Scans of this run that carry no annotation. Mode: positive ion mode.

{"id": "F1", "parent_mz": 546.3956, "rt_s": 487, "ions": [[449.383, 999], [466.411, 437], [450.388, 358], [467.412, 172], [533.441, 80], [133.085, 56], [239.149, 48], [451.392, 42], [471.363, 41], [543.428, 33]]}

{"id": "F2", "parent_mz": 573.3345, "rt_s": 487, "ions": [[142.937, 999], [494.440, 878], [453.352, 837], [493.413, 580], [495.445, 513], [571.407, 405], [528.002, 324], [275.188, 297], [299.140, 297], [455.347, 297]]}

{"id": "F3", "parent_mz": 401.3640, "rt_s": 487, "ions": [[291.270, 999], [365.315, 550], [132.098, 375], [95.085, 358], [383.334, 341], [147.119, 333], [105.066, 325], [109.101, 292], [119.086, 275], [292.277, 275]]}

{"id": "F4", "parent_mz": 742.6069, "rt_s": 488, "ions": [[311.293, 999], [647.465, 357], [312.298, 223], [573.314, 175], [648.470, 171], [233.178, 152], [159.138, 149], [643.526, 145], [726.529, 134], [231.195, 119]]}

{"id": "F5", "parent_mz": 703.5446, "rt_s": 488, "ions": [[133.086, 999], [365.139, 644], [177.111, 372], [700.548, 339], [311.297, 250], [701.486, 233], [603.439, 227], [313.305, 216], [134.088, 205], [699.536, 205]]}

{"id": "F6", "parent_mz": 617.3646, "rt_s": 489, "ions": [[538.467, 999], [497.381, 439], [615.431, 439], [239.085, 366], [539.476, 366], [142.938, 353], [537.373, 341], [315.361, 329], [327.152, 317], [131.069, 305]]}

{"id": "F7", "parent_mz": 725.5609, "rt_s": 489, "ions": [[133.089, 999], [365.137, 588], [177.113, 511], [117.091, 477], [97.104, 377], [221.138, 377], [722.498, 366], [311.299, 355], [643.524, 355], [421.241, 322]]}

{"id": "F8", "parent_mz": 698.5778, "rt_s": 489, "ions": [[311.295, 999], [312.293, 209], [695.000, 198], [603.435, 164], [681.520, 122], [221.137, 117], [133.087, 106], [651.906, 97], [617.343, 95], [473.139, 86]]}

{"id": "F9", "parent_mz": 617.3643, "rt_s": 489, "ions": [[497.383, 999], [538.468, 965], [142.939, 766], [539.473, 616], [239.089, 541], [498.388, 516], [513.375, 441], [177.110, 425], [494.444, 425], [195.060, 399]]}

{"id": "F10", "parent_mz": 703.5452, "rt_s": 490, "ions": [[133.086, 999], [365.136, 883], [177.113, 477], [617.331, 367], [366.139, 316], [695.503, 309], [695.000, 296], [343.155, 264], [604.457, 264], [337.101, 258]]}

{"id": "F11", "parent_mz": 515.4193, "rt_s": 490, "ions": [[177.093, 999], [231.123, 999], [381.815, 812], [329.212, 781], [232.127, 718], [512.386, 718], [328.272, 687], [105.038, 656], [175.149, 656], [210.117, 656]]}

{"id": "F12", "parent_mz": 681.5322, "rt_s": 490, "ions": [[133.084, 999], [365.136, 704], [177.111, 557], [221.137, 546], [603.438, 437], [102.067, 388], [673.481, 388], [366.137, 377], [337.104, 360], [638.463, 311]]}

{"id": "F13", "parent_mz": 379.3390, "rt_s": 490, "ions": [[213.160, 999], [131.083, 971], [107.085, 713], [157.100, 713], [161.133, 685], [91.054, 657], [125.136, 657], [129.069, 657], [201.167, 657], [160.125, 628]]}

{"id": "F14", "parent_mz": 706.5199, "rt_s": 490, "ions": [[704.010, 999], [703.511, 850], [365.136, 652], [704.508, 558], [133.086, 215], [705.012, 156], [629.284, 153], [694.991, 153], [366.140, 139], [221.137, 128]]}

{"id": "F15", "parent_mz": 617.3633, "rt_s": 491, "ions": [[538.467, 999], [497.380, 740], [615.442, 450], [539.467, 400], [498.382, 341], [537.365, 241], [513.371, 232], [265.103, 214], [239.086, 186], [142.938, 182]]}

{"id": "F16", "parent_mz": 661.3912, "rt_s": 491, "ions": [[659.480, 999], [650.966, 721], [541.406, 525], [651.471, 352], [653.444, 334], [651.972, 313], [221.141, 292], [542.409, 247], [653.948, 244], [243.149, 209]]}

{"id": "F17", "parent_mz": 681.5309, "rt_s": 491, "ions": [[603.440, 999], [365.134, 971], [133.087, 552], [598.489, 436], [559.413, 419], [337.106, 414], [366.138, 353], [515.388, 331], [678.328, 287], [604.450, 259]]}

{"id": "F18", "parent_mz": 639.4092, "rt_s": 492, "ions": [[559.417, 999], [560.420, 249], [628.953, 106], [637.464, 84], [515.392, 81], [561.423, 71], [629.454, 47], [177.111, 38], [631.436, 38], [133.084, 37]]}

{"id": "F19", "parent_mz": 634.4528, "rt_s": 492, "ions": [[554.462, 999], [537.435, 363], [555.463, 350], [559.415, 287], [628.952, 137], [538.446, 133], [629.457, 130], [556.468, 104], [502.812, 91], [177.112, 72]]}

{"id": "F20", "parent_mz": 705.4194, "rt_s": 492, "ions": [[585.435, 999], [586.436, 574], [365.134, 304], [617.338, 258], [265.106, 172], [243.116, 144], [541.399, 144], [515.387, 141], [625.434, 133], [660.471, 133]]}

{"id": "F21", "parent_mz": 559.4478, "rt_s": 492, "ions": [[455.338, 999], [355.280, 955], [227.126, 933], [232.128, 599], [228.135, 555], [263.255, 555], [295.244, 555], [523.403, 555], [556.468, 555], [462.818, 533]]}

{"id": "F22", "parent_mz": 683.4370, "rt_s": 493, "ions": [[603.444, 999], [559.417, 489], [604.447, 451], [560.422, 151], [561.411, 84], [605.449, 83], [600.492, 73], [599.488, 71], [415.243, 54], [583.495, 49]]}

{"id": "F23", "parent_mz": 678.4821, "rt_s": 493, "ions": [[598.487, 999], [599.491, 484], [603.444, 283], [582.480, 143], [581.462, 132], [600.491, 113], [337.104, 71], [675.497, 71], [365.132, 56], [133.083, 54]]}

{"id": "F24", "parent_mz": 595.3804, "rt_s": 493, "ions": [[515.390, 999], [516.396, 354], [177.110, 107], [550.401, 83], [577.459, 81], [133.086, 79], [584.930, 73], [127.145, 71], [593.441, 69], [472.825, 61]]}

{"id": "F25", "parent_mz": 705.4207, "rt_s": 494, "ions": [[585.434, 999], [586.436, 268], [604.446, 109], [605.448, 94], [365.133, 88], [603.444, 68], [366.138, 68], [195.062, 63], [601.431, 61], [265.103, 58]]}

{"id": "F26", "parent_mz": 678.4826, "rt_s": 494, "ions": [[598.489, 999], [599.491, 310], [603.441, 303], [582.481, 113], [600.495, 107], [581.465, 82], [365.135, 74], [337.106, 55], [133.088, 37], [371.219, 35]]}

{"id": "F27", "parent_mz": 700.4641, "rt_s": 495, "ions": [[603.444, 999], [604.446, 266], [585.436, 140], [605.446, 112], [619.415, 110], [621.422, 53], [620.424, 38], [559.416, 32], [309.129, 27], [239.086, 26]]}

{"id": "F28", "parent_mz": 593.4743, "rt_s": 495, "ions": [[584.928, 999], [585.434, 890], [133.085, 450], [585.930, 410], [177.112, 341], [587.405, 320], [515.395, 312], [550.407, 305], [117.091, 236], [377.218, 203]]}

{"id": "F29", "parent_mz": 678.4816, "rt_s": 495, "ions": [[598.488, 999], [599.494, 360], [603.445, 296], [581.462, 183], [600.493, 113], [582.471, 66], [601.504, 46], [366.132, 39], [365.138, 38], [177.115, 32]]}

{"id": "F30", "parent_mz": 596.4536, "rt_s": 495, "ions": [[593.944, 999], [593.443, 692], [594.447, 629], [585.434, 220], [584.929, 200], [133.086, 145], [550.404, 107], [594.950, 107], [587.407, 82], [587.904, 80]]}

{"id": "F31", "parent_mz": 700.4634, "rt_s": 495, "ions": [[603.444, 999], [604.448, 342], [605.449, 154], [585.433, 135], [619.420, 129], [620.420, 34], [309.130, 29], [227.125, 26], [199.097, 25], [239.089, 23]]}

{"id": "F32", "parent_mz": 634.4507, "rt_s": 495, "ions": [[554.462, 999], [555.465, 430], [537.435, 257], [538.440, 109], [559.419, 108], [327.197, 77], [117.091, 55], [133.084, 51], [343.318, 51], [632.473, 51]]}

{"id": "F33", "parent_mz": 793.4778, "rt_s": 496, "ions": [[673.484, 999], [705.381, 366], [693.504, 289], [674.490, 269], [692.503, 195], [675.487, 188], [691.498, 151], [791.565, 127], [707.372, 125], [371.210, 83]]}

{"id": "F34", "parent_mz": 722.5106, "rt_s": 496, "ions": [[642.514, 999], [643.517, 394], [647.472, 245], [626.519, 176], [625.492, 90], [644.523, 80], [627.528, 72], [720.488, 51], [228.207, 48], [718.521, 45]]}

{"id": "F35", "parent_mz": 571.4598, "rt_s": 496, "ions": [[562.916, 999], [563.417, 663], [133.085, 310], [563.919, 208], [565.395, 161], [177.114, 127], [528.392, 123], [341.343, 107], [199.125, 102], [566.394, 102]]}

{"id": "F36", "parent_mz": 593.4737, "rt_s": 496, "ions": [[585.427, 999], [584.932, 945], [133.086, 694], [515.395, 278], [458.784, 265], [543.926, 238], [586.424, 238], [574.459, 225], [587.915, 218], [553.383, 212]]}

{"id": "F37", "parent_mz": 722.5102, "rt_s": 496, "ions": [[642.514, 999], [643.518, 452], [625.484, 156], [626.516, 132], [647.472, 107], [644.521, 93], [133.084, 74], [227.201, 58], [716.461, 51], [228.205, 39]]}

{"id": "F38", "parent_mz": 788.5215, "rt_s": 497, "ions": [[691.497, 999], [692.501, 457], [673.481, 121], [693.505, 101], [786.618, 31], [707.471, 27], [705.382, 26], [784.625, 23], [687.538, 22], [686.529, 20]]}

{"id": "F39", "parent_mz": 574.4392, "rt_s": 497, "ions": [[571.430, 999], [571.932, 925], [572.434, 497], [563.418, 334], [562.915, 323], [572.932, 141], [565.400, 125], [565.890, 115], [133.086, 113], [563.918, 111]]}

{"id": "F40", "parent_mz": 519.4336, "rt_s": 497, "ions": [[510.890, 999], [511.394, 796], [173.153, 422], [513.372, 368], [511.894, 232], [115.111, 190], [117.091, 173], [177.094, 160], [175.132, 134], [512.392, 124]]}

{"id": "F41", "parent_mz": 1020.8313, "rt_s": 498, "ions": [[231.196, 999], [173.155, 678], [927.600, 629], [405.313, 506], [929.606, 493], [289.239, 419], [881.476, 382], [115.110, 358], [193.119, 308], [381.174, 308]]}

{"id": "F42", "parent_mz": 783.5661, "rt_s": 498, "ions": [[686.539, 999], [691.498, 948], [687.544, 345], [692.501, 112], [688.553, 93], [133.083, 33], [707.480, 30], [766.467, 28], [365.141, 27], [669.533, 27]]}

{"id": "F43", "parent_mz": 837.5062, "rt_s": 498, "ions": [[717.513, 999], [736.525, 662], [737.529, 466], [718.518, 354], [749.413, 218], [719.522, 183], [738.534, 183], [735.524, 134], [751.412, 134], [705.384, 119]]}

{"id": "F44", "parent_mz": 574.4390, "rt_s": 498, "ions": [[571.428, 999], [571.931, 965], [572.431, 937], [562.916, 680], [563.421, 579], [565.391, 459], [528.392, 444], [133.086, 362], [298.161, 241], [564.417, 198]]}

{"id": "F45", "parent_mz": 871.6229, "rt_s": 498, "ions": [[774.592, 999], [779.548, 848], [775.598, 432], [780.549, 167], [776.603, 100], [777.593, 63], [705.370, 59], [133.084, 51], [199.136, 35], [473.283, 35]]}

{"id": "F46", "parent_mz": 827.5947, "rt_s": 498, "ions": [[735.523, 999], [730.567, 984], [731.571, 484], [732.576, 131], [736.522, 75], [713.539, 42], [733.586, 35], [815.482, 34], [133.085, 27], [824.559, 25]]}

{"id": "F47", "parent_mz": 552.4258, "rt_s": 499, "ions": [[549.415, 999], [549.918, 689], [540.903, 417], [550.419, 397], [541.405, 382], [133.085, 154], [543.378, 154], [541.902, 130], [550.921, 120], [543.878, 86]]}

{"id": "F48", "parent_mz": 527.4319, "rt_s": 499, "ions": [[518.888, 999], [519.393, 887], [133.086, 389], [519.891, 347], [521.870, 307], [524.861, 280], [521.369, 277], [524.369, 270], [520.397, 200], [525.359, 142]]}

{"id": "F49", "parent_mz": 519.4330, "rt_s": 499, "ions": [[510.893, 999], [511.388, 858], [173.153, 272], [511.892, 250], [115.111, 225], [231.198, 183], [188.107, 133], [467.810, 128], [513.870, 128], [513.370, 122]]}

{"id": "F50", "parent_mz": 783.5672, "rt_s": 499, "ions": [[686.542, 999], [691.497, 751], [687.545, 260], [688.548, 95], [692.502, 50], [707.484, 45], [686.469, 37], [141.111, 36], [669.514, 34], [365.133, 33]]}

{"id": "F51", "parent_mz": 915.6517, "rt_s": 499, "ions": [[818.621, 999], [823.574, 569], [819.625, 462], [824.581, 166], [820.630, 155], [789.999, 140], [565.963, 116], [821.637, 92], [749.421, 68], [319.927, 59]]}

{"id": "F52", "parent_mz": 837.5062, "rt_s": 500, "ions": [[717.512, 999], [737.529, 500], [736.525, 409], [718.511, 406], [735.521, 217], [719.524, 91], [738.529, 84], [749.422, 82], [757.508, 75], [720.530, 71]]}

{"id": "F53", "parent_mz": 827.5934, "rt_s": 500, "ions": [[730.566, 999], [735.522, 758], [731.568, 345], [732.573, 152], [736.523, 95], [215.125, 50], [713.539, 46], [133.087, 44], [736.081, 32], [825.160, 32]]}

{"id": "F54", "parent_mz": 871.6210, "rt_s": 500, "ions": [[774.594, 999], [779.550, 789], [775.598, 267], [780.555, 128], [776.600, 86], [133.090, 39], [774.456, 34], [855.520, 33], [131.075, 31], [776.416, 31]]}

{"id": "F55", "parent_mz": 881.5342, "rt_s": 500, "ions": [[780.553, 999], [761.535, 924], [781.554, 581], [762.542, 469], [793.432, 422], [779.558, 375], [749.406, 366], [782.558, 249], [763.549, 188], [801.597, 164]]}

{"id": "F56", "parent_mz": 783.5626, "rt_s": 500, "ions": [[686.543, 999], [691.496, 742], [687.546, 387], [692.511, 77], [688.553, 65], [105.077, 54], [89.063, 52], [342.912, 50], [177.121, 48], [254.139, 48]]}

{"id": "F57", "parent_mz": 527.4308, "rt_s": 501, "ions": [[518.888, 999], [519.393, 743], [521.368, 281], [339.292, 263], [519.888, 263], [521.869, 247], [493.386, 212], [524.368, 182], [524.874, 136], [393.246, 129]]}

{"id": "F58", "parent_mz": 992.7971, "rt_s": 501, "ions": [[975.724, 999], [177.110, 626], [976.714, 592], [911.624, 558], [837.463, 542], [265.182, 491], [495.276, 406], [925.513, 406], [277.223, 389], [485.353, 389]]}

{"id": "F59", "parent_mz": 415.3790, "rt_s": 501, "ions": [[397.348, 999], [381.306, 532], [378.269, 419], [121.066, 403], [223.210, 403], [119.085, 387], [231.175, 371], [359.996, 371], [77.051, 354], [401.339, 354]]}

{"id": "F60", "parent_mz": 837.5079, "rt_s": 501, "ions": [[717.513, 999], [736.526, 452], [718.520, 368], [737.526, 289], [749.415, 146], [629.466, 117], [738.538, 97], [735.526, 92], [309.129, 89], [757.569, 84]]}

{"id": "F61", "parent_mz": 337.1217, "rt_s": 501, "ions": [[134.091, 999], [144.009, 649], [109.101, 524], [129.988, 500], [335.212, 350], [335.122, 325]]}

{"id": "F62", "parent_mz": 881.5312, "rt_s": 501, "ions": [[761.538, 999], [781.561, 917], [780.556, 737], [762.542, 721], [779.553, 361], [793.430, 361], [749.406, 316], [801.584, 263], [802.590, 210], [140.075, 188]]}

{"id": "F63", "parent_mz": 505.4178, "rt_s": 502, "ions": [[496.878, 999], [499.356, 489], [497.379, 413], [497.880, 230], [499.855, 193], [133.086, 182], [341.345, 96], [370.734, 85], [498.373, 81], [362.723, 72]]}

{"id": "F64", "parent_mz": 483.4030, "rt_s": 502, "ions": [[474.864, 999], [475.364, 563], [477.343, 514], [477.842, 274], [475.866, 194], [478.339, 151], [351.199, 143], [133.086, 121], [348.714, 85], [102.068, 80]]}

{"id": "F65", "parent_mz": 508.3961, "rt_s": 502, "ions": [[497.377, 999], [499.354, 882], [505.890, 716], [505.389, 712], [496.877, 529], [499.857, 349], [497.882, 335], [506.396, 235], [498.388, 163], [362.223, 135]]}

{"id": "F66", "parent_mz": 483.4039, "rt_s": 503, "ions": [[474.863, 999], [475.366, 653], [477.341, 292], [477.842, 260], [475.867, 244], [481.351, 92], [348.721, 72], [478.344, 72], [481.263, 68], [351.202, 58]]}

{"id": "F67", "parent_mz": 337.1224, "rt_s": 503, "ions": [[321.317, 999], [303.310, 825], [141.113, 543], [149.133, 521], [254.246, 521], [268.258, 521], [212.195, 500], [247.264, 478], [109.105, 456], [110.104, 456]]}

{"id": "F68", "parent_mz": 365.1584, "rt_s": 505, "ions": [[286.273, 999], [139.114, 960], [163.082, 884], [243.100, 769], [265.088, 730]]}

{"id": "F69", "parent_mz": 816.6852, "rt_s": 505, "ions": [[429.241, 999], [430.244, 298], [799.614, 267], [800.616, 251], [799.542, 188], [424.327, 183], [801.634, 178], [413.286, 162], [177.120, 141], [185.120, 136]]}

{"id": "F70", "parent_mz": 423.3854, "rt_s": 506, "ions": [[327.269, 999], [219.176, 334], [339.266, 322], [135.116, 247], [328.273, 238], [107.085, 223], [133.101, 202], [205.160, 199], [147.114, 192], [340.268, 187]]}

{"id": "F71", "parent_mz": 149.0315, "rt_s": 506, "ions": [[121.029, 999], [146.031, 409], [93.037, 333], [105.035, 288]]}

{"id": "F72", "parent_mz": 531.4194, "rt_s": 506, "ions": [[141.112, 999], [112.085, 318], [529.402, 176], [175.132, 155], [142.115, 150], [117.094, 117], [239.163, 117], [259.162, 113], [173.152, 109], [396.225, 96]]}

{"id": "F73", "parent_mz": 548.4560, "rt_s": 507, "ions": [[539.911, 999], [540.418, 951], [540.914, 440], [542.397, 376], [214.152, 371], [173.154, 354], [115.110, 199], [175.136, 199], [510.194, 199], [231.197, 183]]}

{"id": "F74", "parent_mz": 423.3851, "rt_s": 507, "ions": [[327.268, 999], [107.085, 409], [219.173, 369], [340.269, 257], [231.212, 241], [121.101, 233], [245.228, 201], [339.268, 201], [217.192, 193], [201.162, 185]]}

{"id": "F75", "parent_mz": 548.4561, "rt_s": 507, "ions": [[539.914, 999], [540.414, 760], [173.152, 414], [542.394, 370], [540.912, 291], [298.737, 197], [542.891, 168], [115.110, 165], [233.173, 133], [272.198, 131]]}

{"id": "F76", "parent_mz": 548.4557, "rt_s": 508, "ions": [[539.912, 999], [540.416, 535], [542.393, 251], [540.916, 236], [173.153, 231], [115.111, 135], [542.895, 119], [269.719, 113], [231.194, 107], [117.092, 99]]}

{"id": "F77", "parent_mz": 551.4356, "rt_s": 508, "ions": [[548.930, 999], [548.427, 821], [542.388, 672], [539.915, 670], [540.416, 664], [173.153, 569], [549.430, 489], [542.891, 443], [540.916, 286], [115.112, 193]]}

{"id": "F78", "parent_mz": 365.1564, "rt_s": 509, "ions": [[334.320, 999], [320.882, 953], [105.030, 862], [169.209, 862], [214.965, 862]]}

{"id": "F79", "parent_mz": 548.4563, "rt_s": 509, "ions": [[539.912, 999], [540.414, 479], [173.154, 371], [542.393, 303], [542.893, 189], [540.918, 167], [115.112, 152], [231.195, 131], [233.175, 124], [243.175, 103]]}

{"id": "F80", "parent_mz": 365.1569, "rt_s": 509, "ions": [[109.970, 999], [149.026, 958], [159.103, 958], [165.081, 958]]}

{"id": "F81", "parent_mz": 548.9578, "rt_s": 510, "ions": [[539.913, 999], [540.415, 854], [542.390, 468], [173.154, 375], [115.112, 303], [117.091, 204], [231.194, 195], [540.917, 190], [269.720, 154], [298.743, 151]]}

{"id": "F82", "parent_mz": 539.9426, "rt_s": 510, "ions": [[173.154, 999], [289.235, 483], [347.280, 438], [115.112, 380], [269.723, 380], [298.743, 380], [272.198, 355], [356.782, 309], [117.090, 284], [270.222, 277]]}

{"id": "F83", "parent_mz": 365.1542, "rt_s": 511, "ions": [[243.104, 999], [151.091, 575], [157.003, 575], [169.191, 575], [212.060, 575], [236.924, 575]]}

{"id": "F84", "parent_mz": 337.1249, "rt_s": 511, "ions": [[335.213, 999], [335.124, 839], [153.134, 799], [321.320, 799], [107.966, 759], [169.196, 759]]}

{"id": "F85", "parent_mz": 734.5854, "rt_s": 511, "ions": [[249.109, 999], [365.127, 885], [732.503, 856], [137.110, 742], [713.561, 742], [273.153, 685], [320.334, 685], [731.597, 685], [527.891, 656], [731.470, 656]]}

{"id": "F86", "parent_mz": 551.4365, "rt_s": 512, "ions": [[548.426, 999], [549.432, 939], [540.414, 924], [548.927, 822], [539.913, 702], [173.153, 639], [540.916, 440], [542.391, 407], [542.892, 335], [115.113, 275]]}

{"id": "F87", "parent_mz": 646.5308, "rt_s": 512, "ions": [[626.512, 999], [643.543, 949], [337.107, 849], [552.449, 774], [183.175, 699], [186.122, 674], [126.136, 624], [329.912, 599], [311.198, 549], [328.214, 549]]}

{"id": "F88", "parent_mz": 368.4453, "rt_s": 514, "ions": [[366.139, 999], [130.074, 150], [252.162, 144], [147.023, 131], [197.971, 131], [335.181, 131], [141.108, 125], [188.146, 125], [267.264, 125], [333.203, 125]]}

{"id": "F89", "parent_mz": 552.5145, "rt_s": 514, "ions": [[535.455, 999], [536.460, 524], [283.173, 263], [133.086, 164], [341.342, 154], [173.152, 117], [550.621, 102], [177.110, 91], [537.470, 91], [214.155, 83]]}

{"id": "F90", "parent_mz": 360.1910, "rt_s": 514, "ions": [[163.076, 999], [105.032, 308], [164.077, 185], [107.968, 86], [277.949, 57], [105.060, 54]]}

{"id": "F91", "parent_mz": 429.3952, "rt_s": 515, "ions": [[411.360, 999], [175.112, 755], [393.356, 755], [137.133, 622], [303.686, 600], [412.361, 600], [157.108, 555], [225.160, 555], [122.066, 533], [145.099, 533]]}

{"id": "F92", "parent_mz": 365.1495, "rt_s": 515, "ions": [[243.094, 999], [163.967, 442], [151.099, 423], [134.068, 403], [166.084, 403], [347.144, 365], [199.965, 327]]}

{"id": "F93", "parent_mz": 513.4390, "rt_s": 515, "ions": [[177.090, 999], [493.452, 837], [239.166, 813], [385.261, 697], [290.240, 581], [497.504, 558], [377.179, 534], [105.034, 488], [134.102, 488], [141.122, 488]]}

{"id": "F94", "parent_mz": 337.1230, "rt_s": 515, "ions": [[337.103, 999], [337.156, 42]]}

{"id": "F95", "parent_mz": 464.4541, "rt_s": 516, "ions": [[447.403, 999], [195.123, 303], [448.410, 282], [133.088, 118], [177.112, 97], [449.411, 85], [141.162, 76], [137.126, 68], [294.291, 68], [158.957, 65]]}

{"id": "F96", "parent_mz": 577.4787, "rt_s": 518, "ions": [[568.938, 999], [569.435, 437], [173.152, 306], [327.764, 216], [115.109, 199], [571.409, 187], [231.198, 182], [214.152, 159], [417.806, 159], [443.840, 159]]}

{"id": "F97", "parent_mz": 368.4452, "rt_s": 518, "ions": [[366.140, 999], [129.986, 182], [91.050, 175], [141.122, 160], [324.318, 146], [175.149, 139], [365.140, 102]]}

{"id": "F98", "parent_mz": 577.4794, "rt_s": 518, "ions": [[569.433, 999], [568.935, 607], [173.153, 352], [571.415, 299], [117.091, 282], [233.173, 236], [571.917, 212], [569.931, 209], [269.718, 206], [175.136, 186]]}

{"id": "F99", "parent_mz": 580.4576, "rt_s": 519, "ions": [[577.445, 999], [577.949, 991], [578.451, 507], [568.931, 430], [569.435, 384], [569.939, 292], [571.410, 253], [173.153, 235], [571.919, 235], [115.111, 174]]}

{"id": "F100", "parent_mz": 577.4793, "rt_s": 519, "ions": [[568.935, 999], [569.434, 463], [173.154, 398], [571.410, 290], [569.936, 269], [115.111, 227], [571.915, 193], [233.173, 144], [117.091, 137], [231.196, 132]]}

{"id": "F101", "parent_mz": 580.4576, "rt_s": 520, "ions": [[577.948, 999], [577.447, 717], [569.433, 564], [578.450, 560], [568.935, 511], [173.152, 391], [571.415, 301], [571.911, 225], [569.938, 210], [578.950, 143]]}

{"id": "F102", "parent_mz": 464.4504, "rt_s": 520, "ions": [[447.403, 999], [195.120, 363], [447.459, 196], [448.405, 124], [243.943, 107], [134.091, 98], [151.096, 98], [431.862, 98], [177.115, 94], [205.106, 94]]}

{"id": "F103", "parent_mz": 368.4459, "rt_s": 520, "ions": [[366.137, 999], [330.093, 216], [105.070, 189], [161.130, 189], [365.126, 180], [324.081, 171]]}

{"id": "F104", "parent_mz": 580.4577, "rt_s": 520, "ions": [[577.950, 999], [577.450, 954], [569.436, 618], [578.452, 458], [173.154, 455], [568.937, 406], [571.412, 332], [578.954, 252], [569.938, 234], [115.112, 181]]}

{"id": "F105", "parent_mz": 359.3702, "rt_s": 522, "ions": [[163.075, 999], [105.033, 288], [164.079, 240], [107.069, 99], [308.228, 78], [149.021, 71], [240.919, 53], [106.034, 51], [107.968, 48], [215.189, 48]]}

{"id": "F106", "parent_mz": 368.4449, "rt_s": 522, "ions": [[366.139, 999], [261.266, 203], [267.154, 195], [227.130, 186], [277.197, 178], [366.190, 161]]}

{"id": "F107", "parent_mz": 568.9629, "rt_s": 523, "ions": [[173.153, 999], [231.196, 547], [115.111, 505], [269.723, 486], [233.178, 387], [327.762, 342], [298.737, 330], [552.503, 319], [243.176, 300], [272.194, 277]]}

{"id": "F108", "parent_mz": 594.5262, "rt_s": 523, "ions": [[227.201, 999], [592.494, 755], [172.139, 370], [171.139, 346], [591.458, 338], [239.067, 204], [388.279, 204], [365.138, 189], [438.381, 189], [283.110, 181]]}

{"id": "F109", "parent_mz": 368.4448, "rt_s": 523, "ions": [[366.137, 999], [321.845, 159], [128.961, 151], [107.964, 144], [245.124, 144], [365.145, 98]]}

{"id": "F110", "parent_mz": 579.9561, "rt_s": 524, "ions": [[577.447, 999], [578.451, 624], [577.948, 597], [568.933, 506], [173.154, 301], [569.436, 288], [560.506, 257], [571.912, 242], [572.416, 205], [571.412, 183]]}

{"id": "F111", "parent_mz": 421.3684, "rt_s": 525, "ions": [[217.158, 999], [149.023, 627], [218.160, 215], [191.178, 208], [127.145, 190], [167.034, 186], [145.100, 175], [269.225, 142], [150.032, 139], [219.168, 139]]}

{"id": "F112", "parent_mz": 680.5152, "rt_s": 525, "ions": [[663.455, 999], [439.206, 398], [383.141, 376], [337.104, 229], [365.135, 226], [440.203, 208], [664.455, 208], [327.079, 197], [227.203, 190], [199.169, 179]]}

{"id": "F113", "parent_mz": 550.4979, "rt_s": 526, "ions": [[227.200, 999], [171.137, 774], [177.130, 356], [533.436, 293], [228.202, 252], [185.153, 171], [172.139, 162], [199.169, 162], [201.187, 162], [227.137, 149]]}

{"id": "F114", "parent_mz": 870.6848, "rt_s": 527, "ions": [[867.655, 999], [868.156, 826], [868.660, 600], [255.231, 177], [173.155, 173], [869.170, 148], [868.594, 144], [175.135, 136], [449.327, 127], [123.942, 119]]}

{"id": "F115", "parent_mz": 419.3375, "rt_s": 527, "ions": [[149.023, 999], [167.032, 177], [127.148, 171], [293.172, 135], [150.027, 112], [337.104, 112], [269.864, 101], [134.096, 87], [275.161, 79], [218.166, 67]]}

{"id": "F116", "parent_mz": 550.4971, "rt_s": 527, "ions": [[171.138, 999], [298.345, 161], [533.438, 134], [227.198, 119], [185.161, 113], [295.221, 97], [534.449, 82], [172.144, 76], [291.993, 73], [471.978, 73]]}

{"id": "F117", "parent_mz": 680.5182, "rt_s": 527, "ions": [[663.451, 999], [439.204, 710], [383.141, 706], [664.455, 587], [327.078, 428], [365.135, 424], [440.209, 345], [495.268, 270], [337.103, 234], [665.460, 206]]}

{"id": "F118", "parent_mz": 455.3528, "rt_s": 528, "ions": [[175.015, 999], [315.173, 186], [193.024, 157], [174.981, 102], [141.112, 93], [141.157, 93], [176.150, 93], [243.139, 93], [169.981, 89], [219.212, 89]]}

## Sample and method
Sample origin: Homo sapiens
MS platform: maXis
Study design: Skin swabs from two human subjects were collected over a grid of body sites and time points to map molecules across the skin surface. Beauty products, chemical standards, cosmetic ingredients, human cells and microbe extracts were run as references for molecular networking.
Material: skin swab
Project: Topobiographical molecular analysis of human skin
